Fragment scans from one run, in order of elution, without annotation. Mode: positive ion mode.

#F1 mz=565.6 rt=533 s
strong (>30%): 282.3 310.3 565.6
medium (5-30%): 227.0 281.3 283.3 299.3 300.3 309.3 311.3 327.3 565.5
weak (<5%): 91.0 210.2 294.9 312.3 328.3 352.8 353.8 562.3 563.3 563.4

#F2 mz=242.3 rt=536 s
strong (>30%): 242.3
medium (5-30%): 85.1 99.1 108.0 144.1 159.0 181.0 184.9 226.2 226.9 230.9 242.1 242.1 242.2 242.2

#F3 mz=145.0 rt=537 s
strong (>30%): 122.0 145.0
medium (5-30%): 132.0
weak (<5%): 85.0 104.0 104.0 124.0 133.0 136.0

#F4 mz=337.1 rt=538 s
strong (>30%): 337.1
medium (5-30%): 135.1 160.1 169.0 219.2 223.2 225.5 268.1 291.2 325.7 337.0

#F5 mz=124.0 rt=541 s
strong (>30%): 124.1
weak (<5%): 83.0 83.1 117.0 124.0 124.0

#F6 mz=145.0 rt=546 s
strong (>30%): 122.0
medium (5-30%): 132.0 145.0
weak (<5%): 123.0 124.0

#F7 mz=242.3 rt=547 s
strong (>30%): 242.3
medium (5-30%): 85.1 91.0 121.1 184.9 202.9 217.9 242.3
weak (<5%): 173.0 200.1 225.1

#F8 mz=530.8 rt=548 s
strong (>30%): 159.0 227.0
medium (5-30%): 133.0 158.9 175.0 184.9 190.9 191.9 197.0 228.0 296.9 322.8 323.2 366.8 370.8 515.4 529.3
weak (<5%): 190.9 192.9 208.9 242.9 361.0

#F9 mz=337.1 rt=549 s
strong (>30%): 337.1
medium (5-30%): 83.1 135.1 152.0 160.1 162.8 184.9 196.0 201.0 204.2 227.2 247.2 267.9 279.1 335.2 337.0

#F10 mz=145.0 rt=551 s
strong (>30%): 122.0
medium (5-30%): 132.0 145.0
weak (<5%): 104.0 104.6 124.0 145.0

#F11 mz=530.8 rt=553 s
strong (>30%): 227.0
medium (5-30%): 91.0 128.1 133.0 141.2 159.0 190.9 227.9 297.0 361.0 414.8 415.0 459.7
weak (<5%): 122.9 191.9 196.0 232.0 298.8 326.9 420.9 426.3 465.2

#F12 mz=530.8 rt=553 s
strong (>30%): 91.0 227.0
medium (5-30%): 123.9 124.1 159.0 181.1 190.9 208.9 252.9 324.8 332.9 347.0 351.0 362.8 362.9 371.0 385.2 395.2 414.8 424.3 433.2 482.8

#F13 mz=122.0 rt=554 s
strong (>30%): 122.0
medium (5-30%): 98.9 122.1 122.1

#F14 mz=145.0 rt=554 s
strong (>30%): 122.0 145.0
medium (5-30%): 124.0 132.0
weak (<5%): 104.0 123.0 134.0

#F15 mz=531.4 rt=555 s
strong (>30%): 226.9
medium (5-30%): 91.0 159.0 184.9 190.9 229.0 284.8 352.8 531.4
weak (<5%): 198.0 206.9 209.9 226.9 228.0 314.9 321.2 324.9 342.0 362.9 395.9 486.7 507.8

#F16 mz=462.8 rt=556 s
strong (>30%): 91.0 159.0 227.0
medium (5-30%): 147.9 161.1 184.9 191.0 200.0 208.9 289.0 326.9 326.9 402.9
weak (<5%): 262.9 284.8 302.8 377.3 461.2

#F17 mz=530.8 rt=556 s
strong (>30%): 227.0
medium (5-30%): 91.0 159.0 190.9 191.9 192.9 226.9 284.8 346.8 362.9 414.8 416.0 528.0 530.7
weak (<5%): 196.1 242.0 352.8 362.9 413.0 484.6 484.8 487.7

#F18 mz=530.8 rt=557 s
strong (>30%): 227.0
medium (5-30%): 91.0 159.0 185.0 191.9 267.0 316.9 342.8 352.8 391.9 530.8
weak (<5%): 89.1 93.0 132.9 157.0 190.9 201.0 205.1 284.8 295.9 390.8 515.5

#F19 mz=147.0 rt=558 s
strong (>30%): 124.0 147.0
medium (5-30%): 122.0 134.0
weak (<5%): 78.3 104.0 123.0 125.0 135.0 147.1 147.1

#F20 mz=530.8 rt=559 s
strong (>30%): 227.0
medium (5-30%): 91.0 159.0 184.9 190.9 201.0 208.9 227.9 352.8 362.9 482.7 530.5
weak (<5%): 121.0 164.9 191.9 199.0 202.0 229.0 294.9 361.0 395.0 471.8

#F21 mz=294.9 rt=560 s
strong (>30%): 91.0 159.0 227.0
medium (5-30%): 136.1 151.0 160.0 160.9 252.0 253.9 293.2 295.1 295.1
weak (<5%): 105.0 149.0 160.0 221.1 238.1 293.2 295.1

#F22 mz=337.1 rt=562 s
strong (>30%): 337.1
medium (5-30%): 97.1 118.0 267.0 271.0 275.2 277.2 335.2 335.3 336.9 336.9 337.0 337.3

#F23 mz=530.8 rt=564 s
strong (>30%): 227.0
medium (5-30%): 91.0 159.0 184.9 190.9 227.9 237.0 257.0 318.1
weak (<5%): 80.9 87.0 185.9 191.9 209.9 226.8 258.9 284.8 294.9 352.8 403.0 439.0 465.0

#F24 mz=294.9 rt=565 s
strong (>30%): 91.0 159.0 227.0
medium (5-30%): 177.0 218.1 228.0 252.9 293.2
weak (<5%): 171.0 182.9 227.2 293.2 293.3 295.1 295.2

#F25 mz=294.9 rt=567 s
strong (>30%): 91.0 159.0 227.0
medium (5-30%): 160.0 177.0 227.3
weak (<5%): 92.7 109.0 177.0 194.0 194.8 226.3 226.9 229.0 293.1 293.2 295.1

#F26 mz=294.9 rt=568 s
strong (>30%): 91.0 159.0 227.0
medium (5-30%): 250.9 295.2
weak (<5%): 160.0 188.0 226.1 228.0 293.2 295.1 295.1 295.1

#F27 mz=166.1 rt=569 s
strong (>30%): 124.1 166.1
medium (5-30%): 85.0 119.0 124.0 125.1 126.1

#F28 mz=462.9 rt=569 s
strong (>30%): 91.0 159.0 226.9
medium (5-30%): 160.0 200.9 208.9 228.0 255.0 269.0 282.0 293.1 329.9 420.2 446.4
weak (<5%): 132.0 190.9 203.9 293.0 295.0 298.1 394.8 425.2

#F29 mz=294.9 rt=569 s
strong (>30%): 91.0 159.0 227.0
medium (5-30%): 295.2
weak (<5%): 91.1 127.1 153.1 158.9 160.0 169.0 226.9 228.0 229.4 235.1 248.0 255.0 293.0 293.0 295.0

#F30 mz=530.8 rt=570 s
strong (>30%): 227.0
medium (5-30%): 91.0 159.0 228.0 362.9
weak (<5%): 92.6 108.0 133.0 160.0 190.9 246.0 263.1 299.0 323.0 325.0 328.9 329.0 365.0 394.0 399.2 465.2 507.0

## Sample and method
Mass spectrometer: impact
This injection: run type: blank; method: C18 reverse phase, ESI positive, Maxis Impact HD
Dataset: Malawi Legume Study
